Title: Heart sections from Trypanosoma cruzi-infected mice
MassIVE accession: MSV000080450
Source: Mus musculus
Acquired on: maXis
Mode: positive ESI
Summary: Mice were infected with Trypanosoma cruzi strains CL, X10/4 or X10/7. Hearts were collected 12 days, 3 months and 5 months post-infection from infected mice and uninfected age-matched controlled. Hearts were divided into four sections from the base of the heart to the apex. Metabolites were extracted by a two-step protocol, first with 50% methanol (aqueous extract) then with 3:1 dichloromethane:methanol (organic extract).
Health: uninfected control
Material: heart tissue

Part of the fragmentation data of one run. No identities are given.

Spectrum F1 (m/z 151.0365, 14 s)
strong (>30%): 86.9944 100.0257 105.0054 118.0373 123.0153
medium (5-30%): 82.0147 96.9901 97.0133 106.0058 110.0090 119.0378 128.0213 146.0319
weak (<5%): 125.0140 133.0334

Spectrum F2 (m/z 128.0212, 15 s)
strong (>30%): 84.0822 86.9947 105.0057 123.0156
medium (5-30%): 81.0457 82.0154 84.0450 85.0776 96.9888 100.0256 106.0087 110.0798 112.1148 118.0382 119.0336 125.0145 128.0211

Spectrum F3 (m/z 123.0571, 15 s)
strong (>30%): 80.0508 123.0585
medium (5-30%): 96.0470
weak (<5%): 78.0344 79.0361 83.0618 95.0635 104.9669 108.0662 121.0418

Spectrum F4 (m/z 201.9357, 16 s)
strong (>30%): 85.0309
medium (5-30%): 84.0834 85.0869 144.1036 201.9347
weak (<5%): 145.0551 167.9535

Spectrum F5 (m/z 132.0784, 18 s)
strong (>30%): 90.0567 132.0785
medium (5-30%): 87.0569 87.0806 114.0677

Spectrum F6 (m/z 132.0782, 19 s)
strong (>30%): 90.0564 132.0785
medium (5-30%): 87.0575 87.0803 114.0685
weak (<5%): 86.0985

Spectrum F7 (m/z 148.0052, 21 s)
strong (>30%): 84.0464 84.0822
medium (5-30%): 102.0578 130.0532
weak (<5%): 148.0052

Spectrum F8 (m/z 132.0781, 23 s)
strong (>30%): 90.0564 132.0782
medium (5-30%): 87.0565 87.0805 114.0684

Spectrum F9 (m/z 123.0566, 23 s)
strong (>30%): 80.0508 123.0565
medium (5-30%): 78.0352 96.0458
weak (<5%): 106.0302

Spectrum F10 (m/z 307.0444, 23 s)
strong (>30%): 76.0245 84.0460 123.0490 175.0038
medium (5-30%): 80.9519 90.0365 92.0166 104.1100 116.0187 125.0028 142.9498 159.0239 169.9867 173.0891 184.0121 184.0764 185.9636 186.0032 211.0707 231.0486 232.0462 244.9766

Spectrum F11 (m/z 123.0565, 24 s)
strong (>30%): 80.0510 123.0565
medium (5-30%): 78.0354 96.0456

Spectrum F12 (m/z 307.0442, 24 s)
strong (>30%): 76.0232 84.0458
medium (5-30%): 80.0504 85.0437 87.0076 88.0244 103.0411 119.0504 123.0439 130.0568 131.0521 137.0435 142.0323 142.0511 170.0253 173.0686 176.0051 179.0466 231.0434 254.9545 277.9319 307.0443

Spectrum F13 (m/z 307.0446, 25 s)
strong (>30%): 76.0224 84.0457
medium (5-30%): 80.0510 85.0406 86.0066 88.0392 112.9975 113.0364 116.0195 116.0716 131.0451 136.0788 142.0324 143.0396 177.0323 185.9593 186.9977 187.0335 231.0425 235.0167 243.1817 266.9276

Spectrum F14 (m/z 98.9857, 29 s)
strong (>30%): 98.9861
medium (5-30%): 80.9729

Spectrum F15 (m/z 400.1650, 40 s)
strong (>30%): 137.0472
medium (5-30%): 90.0574 110.0366 132.0781 136.0616 138.0497
weak (<5%): 94.0406

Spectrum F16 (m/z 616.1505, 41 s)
strong (>30%): 136.0634
medium (5-30%): 97.0307 130.0506 137.0481 185.0400 231.0450 348.0698
weak (<5%): 131.0468

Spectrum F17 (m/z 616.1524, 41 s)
strong (>30%): 136.0634
medium (5-30%): 97.0312 137.0471 185.0379 231.0457 348.0709

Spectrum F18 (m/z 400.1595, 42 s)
strong (>30%): 132.0780 137.0476
medium (5-30%): 90.0564 136.0612
weak (<5%): 174.0416 185.1036

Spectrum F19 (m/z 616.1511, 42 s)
strong (>30%): 136.0634
medium (5-30%): 97.0297 137.0488 137.0681 185.0387 231.0452 348.0737
weak (<5%): 177.0336

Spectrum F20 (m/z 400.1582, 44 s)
strong (>30%): 90.0567 132.0788 137.0468
medium (5-30%): 86.0981 91.0591 98.9859 115.0535 125.0031 136.0631 138.0430 171.0588 184.0741 186.1064 229.9264 231.0434 245.9607 398.1636
weak (<5%): 97.0296 146.0452 198.0838 212.8733 239.0083

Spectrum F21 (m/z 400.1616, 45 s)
strong (>30%): 90.0561 132.0779 137.0466
medium (5-30%): 86.0735 86.0972 97.0345 106.0311 110.0338 114.0663 116.0336 123.0441 125.0023 133.0867 136.0652 136.9305 138.0494 143.0111 157.9845 168.9591 184.0763 185.1003 194.9568

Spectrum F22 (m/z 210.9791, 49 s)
strong (>30%): 113.0004 170.9157
medium (5-30%): 80.0511 84.0825 98.9863 113.0996 116.9473 131.0175 132.0563 133.1091 135.1152 178.9609 185.9727 206.9329

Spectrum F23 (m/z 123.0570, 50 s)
strong (>30%): 80.0511 123.0568
medium (5-30%): 78.0357 96.0457

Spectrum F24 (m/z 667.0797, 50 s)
strong (>30%): 136.0622
medium (5-30%): 97.0327 188.0690 246.9964 284.9041 348.0691 349.0765 370.0520 371.0540
weak (<5%): 137.0584 158.0454 199.0749 216.0253 280.0616 293.0968

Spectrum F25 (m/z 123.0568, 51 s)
strong (>30%): 80.0512 123.0569
medium (5-30%): 78.0361 96.0460
weak (<5%): 106.0298

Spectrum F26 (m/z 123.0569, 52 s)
strong (>30%): 80.0512 123.0571
medium (5-30%): 78.0348 96.0458

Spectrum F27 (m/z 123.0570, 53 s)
strong (>30%): 80.0514 123.0570
medium (5-30%): 78.0357 96.0462

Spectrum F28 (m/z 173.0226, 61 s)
strong (>30%): 98.9850
medium (5-30%): 74.9781 80.9741 84.0817 84.9608 86.0076 102.9594 113.0629 114.9726 116.9960 120.9801 136.9302 142.0855 149.9392 150.0142 171.0564

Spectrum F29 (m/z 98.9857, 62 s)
strong (>30%): 98.9856
medium (5-30%): 80.9744

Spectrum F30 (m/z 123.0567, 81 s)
strong (>30%): 80.0511 123.0564
medium (5-30%): 78.0347 96.0457
weak (<5%): 106.0300

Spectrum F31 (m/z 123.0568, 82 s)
strong (>30%): 80.0512 123.0570
medium (5-30%): 78.0361 96.0459
weak (<5%): 106.0314

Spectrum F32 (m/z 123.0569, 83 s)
strong (>30%): 80.0512 123.0570
medium (5-30%): 78.0361 96.0462
weak (<5%): 106.0305

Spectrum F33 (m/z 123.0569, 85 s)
strong (>30%): 80.0513 123.0570
medium (5-30%): 78.0356 96.0462

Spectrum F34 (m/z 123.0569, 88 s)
strong (>30%): 80.0511 123.0571
medium (5-30%): 78.0349 96.0459
weak (<5%): 106.0319

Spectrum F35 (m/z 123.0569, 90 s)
strong (>30%): 80.0512 123.0573
medium (5-30%): 78.0359 96.0460
weak (<5%): 106.0302

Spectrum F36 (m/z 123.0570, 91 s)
strong (>30%): 80.0514 123.0572
medium (5-30%): 78.0357 96.0465
weak (<5%): 106.0298

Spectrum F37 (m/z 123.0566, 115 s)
strong (>30%): 80.0510 123.0567
medium (5-30%): 96.0458
weak (<5%): 78.0359

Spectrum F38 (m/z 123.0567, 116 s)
strong (>30%): 80.0510 123.0567
medium (5-30%): 78.0354 96.0455
weak (<5%): 81.0552 106.0301

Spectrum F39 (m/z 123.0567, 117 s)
strong (>30%): 80.0512 123.0567
medium (5-30%): 78.0349 96.0462

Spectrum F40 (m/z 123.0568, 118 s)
strong (>30%): 80.0511 123.0569
medium (5-30%): 78.0357 96.0458
weak (<5%): 81.0534

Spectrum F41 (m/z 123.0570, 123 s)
strong (>30%): 80.0508 123.0566
medium (5-30%): 78.0355 96.0459
weak (<5%): 81.0531

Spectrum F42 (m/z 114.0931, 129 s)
strong (>30%): 114.0933
medium (5-30%): 79.0561 96.0815 97.0660 105.0480
weak (<5%): 92.9502 95.0501 100.9447 112.1126

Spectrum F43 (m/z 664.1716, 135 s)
strong (>30%): 131.0462 142.0875 177.0340 231.0450 293.1012 437.1546 566.1971
medium (5-30%): 84.0457 86.0981 113.0615 124.0742 130.0335 130.0509 175.0541 183.1143 184.0990 185.0374 213.1263 259.1125 261.1266 567.1980 664.1716

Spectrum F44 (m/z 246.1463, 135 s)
strong (>30%): 85.0300 132.0791 214.1195 246.1476
medium (5-30%): 84.0828 86.0981 93.0498 96.0783 100.0761 103.9686 105.0694 108.9572 114.0938 117.9488 120.0952 125.0716 127.0741 142.0699 144.1013 156.0710 160.0770 186.0574

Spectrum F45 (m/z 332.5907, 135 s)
strong (>30%): 84.0462 84.0823
medium (5-30%): 83.0611 85.0409 85.0651 86.0981 95.0528 99.0924 107.0503 110.0739 124.0759 125.0721 130.0881 142.0907 155.0559 158.0882 184.0680 184.0998 243.0457 261.1262 262.1328 293.1026

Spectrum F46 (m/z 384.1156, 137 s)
strong (>30%): 81.0720 84.0458 84.0826 86.0989 104.1078 110.0731 124.9999 136.0638 148.0623 162.0797 184.0756 188.0575 192.0537 252.0731
medium (5-30%): 82.0681 98.9855 120.0825 129.0625 129.1024 135.0678 137.0471 234.0607

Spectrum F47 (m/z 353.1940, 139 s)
strong (>30%): 84.0823 91.0558 119.0515 136.0777
medium (5-30%): 82.0655 84.0461 85.0467 85.0857 86.0983 88.0411 92.0594 95.0502 102.0543 107.0507 109.0671 110.0719 118.0678 120.0828 129.1036 147.0428 205.1337 217.0825

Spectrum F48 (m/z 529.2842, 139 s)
strong (>30%): 84.0461 84.0821 86.0979 91.0555 110.0739 129.1039 136.0771
medium (5-30%): 76.0223 85.0847 102.0555 105.0711 107.0497 119.0504 120.0826 125.0012 127.0366 133.0639 137.0803 141.0704 177.0376 184.0758 529.2875

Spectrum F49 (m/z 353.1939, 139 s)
strong (>30%): 84.0825 86.0966 91.0559 119.0510 136.0781
medium (5-30%): 79.0574 80.0495 81.0704 84.0456 85.0290 88.0402 103.0548 107.0509 115.0571 120.0805 124.0823 125.0009 129.1047 130.0712 137.0772 181.0604 217.0818

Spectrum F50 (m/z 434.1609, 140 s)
strong (>30%): 84.0465 84.0822 86.0981 110.0724 120.0813 125.0021 129.1033 136.0788
medium (5-30%): 76.0235 79.0548 83.0611 86.9904 88.0387 91.0554 103.0547 104.1096 127.0337 127.0877 130.0519 143.0895 184.0768 202.1169

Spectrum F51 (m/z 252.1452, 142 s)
strong (>30%): 83.0518 101.0620 111.0447 217.1059
medium (5-30%): 81.0696 84.0446 107.0478 107.0868 109.0689 115.0568 120.0277 127.0800 129.0546 132.0953 134.0370 146.0598 155.0728 158.0876 159.0778 173.0787 214.9368 219.0757

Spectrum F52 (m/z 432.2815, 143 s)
strong (>30%): 84.0477 84.0824 86.0982 184.0743
medium (5-30%): 76.0228 89.0602 91.0549 98.9867 102.0562 103.0579 104.1095 107.0682 110.0734 120.0824 125.0031 127.0340 129.0677 129.1061 131.0865 142.0337 185.0984 415.2573

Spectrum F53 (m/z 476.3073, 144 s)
strong (>30%): 86.0979 104.1080 125.0005 184.0749
medium (5-30%): 76.0232 79.0564 84.0464 84.0820 87.1016 89.0592 92.0584 95.0865 105.1138 110.0729 120.0823 121.0856 123.0446 129.0706 136.0774 145.0656 177.0343 186.1105

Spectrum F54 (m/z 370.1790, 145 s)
strong (>30%): 126.0268 127.0333 267.1187
medium (5-30%): 79.0567 82.0547 84.0469 94.0518 105.0719 111.0570 125.0178 128.0295 129.0293 143.0273 151.0348 153.0140 185.0991 223.1276 229.1463 265.1379 266.1533 325.2157 326.1929

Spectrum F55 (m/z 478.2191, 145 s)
strong (>30%): 84.0470 86.0986 104.1085 125.0021 184.0750
medium (5-30%): 76.0030 76.0241 84.0834 86.9896 91.0563 95.0882 98.9855 116.0180 120.0847 129.0705 129.1045 130.0523 130.1103 131.0439 162.0259 177.0340 478.2169

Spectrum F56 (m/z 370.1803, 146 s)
strong (>30%): 126.0242 127.0333 185.1008 265.1389 267.1175 326.1906 370.1800
medium (5-30%): 99.0142 100.0242 107.0626 113.0154 123.0567 125.0179 128.0355 129.0312 152.0398 157.0665 221.1141 223.1239 266.1368 324.2057 368.2044

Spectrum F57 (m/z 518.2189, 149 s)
strong (>30%): 76.0240 84.0469 86.9888 105.0713 130.0524 179.0523 184.0741
medium (5-30%): 85.0480 86.0966 88.0414 91.0568 107.0469 107.0889 123.0445 125.0044 127.0320 144.0111 162.0265 177.0405 195.1416 215.0494 268.1368

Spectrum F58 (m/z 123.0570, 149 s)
strong (>30%): 80.0514 123.0567
medium (5-30%): 96.0440
weak (<5%): 78.0380 95.0462 111.0337

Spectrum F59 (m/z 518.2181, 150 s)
strong (>30%): 76.0238 84.0455 86.0980 95.0523 123.0282 130.0514 165.1284 193.1231
medium (5-30%): 93.0716 95.0883 97.0129 105.0698 129.0664 143.0273 144.0124 177.0330 184.0719 185.0395 189.0379 268.1385 443.1888 500.2072

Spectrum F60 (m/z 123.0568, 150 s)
strong (>30%): 80.0513 123.0561
medium (5-30%): 78.0370 96.0440 105.0493
